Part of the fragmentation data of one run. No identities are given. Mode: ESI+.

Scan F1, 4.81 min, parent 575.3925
Vs [70-100%] | 353.2635
S [30-70%] | 529.2706
M [10-30%] | 158.9921 170.9919 199.0320 210.1584 239.2320 271.1610 311.1805 313.2757 328.1745 331.2856 332.2870 341.0442 380.2080 530.2735 531.2780 555.2437 572.2972
W [0-10%] | 177.0042 195.0123 207.0569 218.0349 230.1289 288.0204 293.0578 395.3186 527.3832

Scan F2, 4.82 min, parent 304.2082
Vs [70-100%] | 265.1361
M [10-30%] | 131.0006 227.0272 274.1418
W [0-10%] | 105.0198 113.8792 132.0055 132.0833 135.1127 141.9922 149.0110 152.9972 165.0335 172.8867 173.0196 177.1677 191.0325 203.0173 222.0738 246.9886 266.1362 267.1390 267.2529 268.0832 274.3133 279.1568 293.0549 302.2461

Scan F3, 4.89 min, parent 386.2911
Vs [70-100%] | 191.1067
S [30-70%] | 144.0553 309.2018 373.2063
M [10-30%] | 75.0036 129.0990 130.0708 145.1033 149.0556 150.0617 159.1151 173.0887 185.0892 190.1237 192.1101 207.1009 216.9426 217.1273 227.1415 233.0965 263.1488 300.2035 328.9601 332.3110 346.6956 369.7407 376.1898 384.6945

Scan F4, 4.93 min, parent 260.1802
Vs [70-100%] | 161.0660 202.1221 258.2730
S [30-70%] | 82.9674 146.0599 158.0608 174.1022 179.9652 204.1431 214.9422 221.1012 232.0312 254.1458
M [10-30%] | 95.0812 107.0461 107.9664 123.1122 130.0776 148.0814 161.0938 171.1111 173.0770 180.9538 200.8747 206.1410 215.0648 239.0406 253.1125

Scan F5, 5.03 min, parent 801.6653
Vs [70-100%] | 304.2228 569.2865 601.2557 668.8011 674.5004 707.1833 757.6602 798.4017 799.4449
S [30-70%] | 207.1332 223.0967 260.1383 298.1718 333.9338 353.0938 523.2299 529.2561 537.2202 539.2886 681.3972 686.4248 707.2913 708.2019 715.6891 722.9802 733.4363 798.5254 799.3559

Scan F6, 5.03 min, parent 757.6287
Vs [70-100%] | 565.3225
S [30-70%] | 191.1385 263.1385 272.1568 288.8775 293.0598 322.1833 340.1758 421.9368 459.2657 468.2313 480.1224 486.1152 530.2771 555.2853 561.1675 566.3511 566.6495 603.5431 603.7778 620.9996 644.3570 644.9669 663.1928 677.1596 681.2206 703.4329 755.4167

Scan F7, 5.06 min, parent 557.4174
Vs [70-100%] | 313.2708
S [30-70%] | 331.2802
M [10-30%] | 211.0959 239.2372 314.2728 332.2882 555.2974
W [0-10%] | 156.1035 183.0824 221.1065 225.1583 240.7476 265.1307 274.1169 282.9683 313.0911 319.0580 329.2588 330.9075 345.3951 388.2810 399.1917 415.5106 464.8481 498.2209 539.3099 540.2872 555.2382

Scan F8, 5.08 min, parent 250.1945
Vs [70-100%] | 134.0584 194.0780
S [30-70%] | 176.0697
M [10-30%] | 106.0619 117.0541 122.0587 136.0388 138.0636 148.0727 149.0757 153.1194 158.1993 162.9732 166.0773 170.9625 172.9668 178.0737 189.8957 190.1206 192.9714 193.9540 195.0754 205.1219 208.9101 211.0065 218.9959 231.0920 248.1249

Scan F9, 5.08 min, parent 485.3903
Vs [70-100%] | 313.2723
S [30-70%] | 314.2740
M [10-30%] | 155.0096
W [0-10%] | 194.8975 197.9713 218.2720 229.0548 248.0653 257.2417 259.1348 269.2657 272.1767 272.8962 304.8517 305.1506 312.1537 315.2793 319.2077 393.2425 394.2435 414.8703 434.0786 435.2112 440.3913 449.2633 450.2645 452.2686 483.2614

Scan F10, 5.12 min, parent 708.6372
Vs [70-100%] | 447.1832 595.2399 661.4573
S [30-70%] | 149.0952 159.0792 301.1106 317.2552 323.1668 336.0651 354.1870 463.6739 467.2892 472.3664 494.6743 495.7105 502.8253 561.1634 574.7991 610.9835 617.7957 631.7687 648.7689 671.1406 675.4318 685.3519 691.3513 705.3956 706.3795

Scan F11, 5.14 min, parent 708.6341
Vs [70-100%] | 595.2470 705.4250
S [30-70%] | 133.0862 151.1459 192.1016 257.1110 258.1267 260.1290 277.2167 289.1316 296.1960 337.1020 340.9606 378.9929 425.8093 439.0102 490.7295 505.1441 602.2684 621.2632 630.1840 635.1698 639.7422 639.9486 649.3114 664.2651 666.2927 689.6935

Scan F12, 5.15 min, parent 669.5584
Vs [70-100%] | 215.1084 251.1058 287.1487 309.9742 386.1358 499.1567 601.2497 662.3332
S [30-70%] | 133.0932 145.0648 171.0641 213.9308 240.0723 264.9596 277.1837 293.0637 345.2405 390.0918 471.1822 526.3354 553.1779 568.2480 586.6979 622.0574 653.2987 665.9283 667.2437 669.5637

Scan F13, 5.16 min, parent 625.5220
Vs [70-100%] | 122.9245 135.0449 138.1079 142.0698 145.0120 184.1102 265.9745 343.0291 345.0187 372.2626 379.7102 388.0819 429.8889 458.1838 542.2097 623.2490
S [30-70%] | 96.9336 170.0869 197.0792 243.9826 271.8914 321.1167 385.2057 440.9933 565.7933 573.2927 582.2571 623.3039

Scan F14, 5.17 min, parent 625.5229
Vs [70-100%] | 375.1982 378.2194 532.7471 536.2531
S [30-70%] | 116.1023 200.0941 210.9721 213.1108 219.0905 245.1467 282.9790 313.2838 346.0287 352.9113 369.0328 378.7182 386.2181 386.7228 405.2474 411.1984 412.4261 432.1822 443.2867 528.2870 531.2644 548.1624 586.6355 618.3306

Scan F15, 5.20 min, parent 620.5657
Vs [70-100%] | 523.2322
S [30-70%] | 135.0448 149.1292 185.0807 204.9452 205.0306 205.1076 226.1481 236.1230 247.9023 281.0302 287.1349 314.1328 319.1863 340.1818 369.0514 431.1850 448.1051 535.1422 537.7465 554.3012 562.8049 566.2851 597.0438 599.2584 601.2868 603.4199 618.3706

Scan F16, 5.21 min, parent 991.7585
Vs [70-100%] | 507.2683
S [30-70%] | 508.2701
M [10-30%] | 176.9931 194.9947 313.2762 353.2637 513.3166
W [0-10%] | 155.0140 177.9940 203.0351 277.1834 348.9887 391.2084 433.2269 437.1886 454.0733 464.1880 486.2954 498.9279 503.5974 510.2871 537.2897 569.7143 779.9920 808.4122 900.1525 907.5716 989.6131

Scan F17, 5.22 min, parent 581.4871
Vs [70-100%] | 579.2744
S [30-70%] | 266.2568 339.2868 353.2639 357.2974
M [10-30%] | 93.0542 121.1008 146.0849 149.1289 210.9715 249.0218 253.9958 265.2510 289.1580 319.1502 330.0752 331.1740 340.2876 343.2309 360.3666 376.8217 413.2497 445.1770 445.2820 512.9963 521.1873 523.2272 565.2664

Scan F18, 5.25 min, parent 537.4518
Vs [70-100%] | 186.0999
S [30-70%] | 135.0423 147.1187 184.1044 220.0808 220.2048 244.9476 246.1098 263.8911 278.2079 279.2279 286.1340 287.1583 303.1441 311.1590 312.8956 315.1845 352.1220 352.1855 357.2229 366.1131 389.6744 406.2045 417.8505 420.7275 428.0579 514.0339 522.6744

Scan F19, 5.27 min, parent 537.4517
Vs [70-100%] | 123.1185 191.1290 214.1226 219.1402 227.1277 271.1466 301.0033 347.1581 348.6763 374.1998 435.0242 441.2435 456.1024 466.9059 493.2738 500.1909 535.3331
S [30-70%] | 167.1406 191.1042 297.1761 370.2566 390.6889 412.1708 425.2095 457.7062 482.1874 503.1685 533.2515

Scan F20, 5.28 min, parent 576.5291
Vs [70-100%] | 108.0613 189.0874 214.9330 243.9387 249.0005 291.1890 292.7124 293.9361 298.9111 319.2289 330.0756 344.1685 355.1986 460.8025 465.0286 472.5519 493.2319 523.2391 529.2608 538.5357 548.7580 553.8372 568.7122 569.8613 571.5158 573.2890 573.3680
S [30-70%] | 239.0093

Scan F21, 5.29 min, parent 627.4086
Vs [70-100%] | 625.3924
M [10-30%] | 186.1001 198.9610 257.0152 270.9834 274.0844 288.9150 314.2035 357.7238 367.9475 386.2043 392.0750 403.7021 465.6686 483.5565 512.1593 535.2114 550.2543 560.8098 561.2717 579.2401 582.2615 583.3521 588.5308 595.2510 596.9030 614.7967 624.8447

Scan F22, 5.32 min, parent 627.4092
Vs [70-100%] | 625.3955
M [10-30%] | 98.9742 99.0891 144.0551 145.0769 180.9540 197.1324 213.1051 244.1724 285.0955 288.9256 289.0101 303.9355 321.6664 329.2019 340.8030 341.1778 343.0301 403.4108 459.2284 500.2544 506.8324 538.8926 539.3204 556.2953 575.1530 625.2612 627.4049

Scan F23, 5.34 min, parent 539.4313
Vs [70-100%] | 537.3391
W [0-10%] | 156.0717 199.1017 204.1287 210.9722 218.1255 226.9543 227.1163 228.0620 242.9798 243.1442 282.1529 288.0738 296.0937 343.1782 345.1521 414.2390 444.6959 457.1667 461.2095 465.2014 465.2744 493.2463 505.3238 509.9989 524.2469 529.2025 536.2963

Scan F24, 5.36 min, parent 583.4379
Vs [70-100%] | 357.2980 581.3640
S [30-70%] | 265.2495 339.2849
M [10-30%] | 127.9436 135.1152 247.2410 266.2534 283.2616 329.2341 340.2886 358.3042 565.3090 580.3008
W [0-10%] | 95.0824 97.1022 109.1025 139.1084 150.1347 288.1950 353.2701 354.2695 379.7256 381.1968 435.9924 439.0747 491.2676 497.3736

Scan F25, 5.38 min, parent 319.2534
Vs [70-100%] | 304.1547
S [30-70%] | 285.1858 317.1700
M [10-30%] | 127.1210 133.0494 147.0416 160.8890 162.0565 162.9707 171.0484 181.0552 185.1186 190.0823 202.1259 230.1156 242.9855 250.1384 252.0620 265.1355 275.0835 278.1419 282.1022 287.0676 288.1543 298.9182 309.1511 309.7918 317.2017

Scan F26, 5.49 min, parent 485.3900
Vs [70-100%] | 313.2722
M [10-30%] | 155.0104 314.2747 449.2668
W [0-10%] | 121.0606 157.1001 165.1709 173.0953 174.0182 205.1193 228.0529 264.9338 278.8430 293.1091 309.2286 355.2331 356.8742 383.1591 388.2468 393.2374 399.1888 419.1830 420.1680 422.7190 450.2705 454.3031 458.9981 483.3190

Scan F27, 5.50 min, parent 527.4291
Vs [70-100%] | 397.1830 437.2008 495.3109 522.5479 525.3184
S [30-70%] | 125.0940 182.1898 191.1084 198.9709 262.1712 272.1670 295.1249 351.1299 364.1856 369.8894 383.2550 405.6759 407.1202 420.6710 438.0683 465.2179 478.9072 497.2626 499.5329 509.2541 509.3260 516.7908 519.2639

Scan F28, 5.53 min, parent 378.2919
Vs [70-100%] | 191.1055
S [30-70%] | 112.0784 114.0953 141.0847 145.0623 167.0997 194.9198 209.0167 244.1660 256.1259 270.0208 271.8420 274.1701 290.1443 291.1940 298.1550 299.9308 304.1543 314.1260 321.1772 325.1770 326.1107 336.3534 357.0919 358.6656 368.2034 370.1880 375.2308

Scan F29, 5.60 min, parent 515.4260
Vs [70-100%] | 340.2890
S [30-70%] | 339.2887 341.2902 476.2815
M [10-30%] | 136.1317 149.1292 156.0366 159.1143 195.1254 221.0713 227.1459 237.2191 247.0508 263.2421 290.0595 313.2693 318.1136 339.2209 351.8947 357.6787 402.0523 418.8850 425.0334 442.8505 455.2361 512.3060 513.3066 513.3550

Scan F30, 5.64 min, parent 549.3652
Vs [70-100%] | 475.2069
S [30-70%] | 136.9288 154.9373 192.9543 210.9688 457.2024 476.2113
M [10-30%] | 135.0486 210.0566 236.0406 262.1100 339.2943 357.2348 362.1490 383.6798 388.2503 410.1455 435.1118 454.1796 459.2237 459.3857 467.6852 481.2838 484.3316 494.7186 543.2620 546.3743 547.7614

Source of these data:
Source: Cyanobacteria
MS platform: maXis
Study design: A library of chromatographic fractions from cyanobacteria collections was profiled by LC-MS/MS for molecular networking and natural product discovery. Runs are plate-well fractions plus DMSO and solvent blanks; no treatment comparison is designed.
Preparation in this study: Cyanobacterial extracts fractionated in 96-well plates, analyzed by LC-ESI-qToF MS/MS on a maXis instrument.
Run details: method: LC-ESI-qToF MS/MS, maXis
Project: Cyanobacteria
Repository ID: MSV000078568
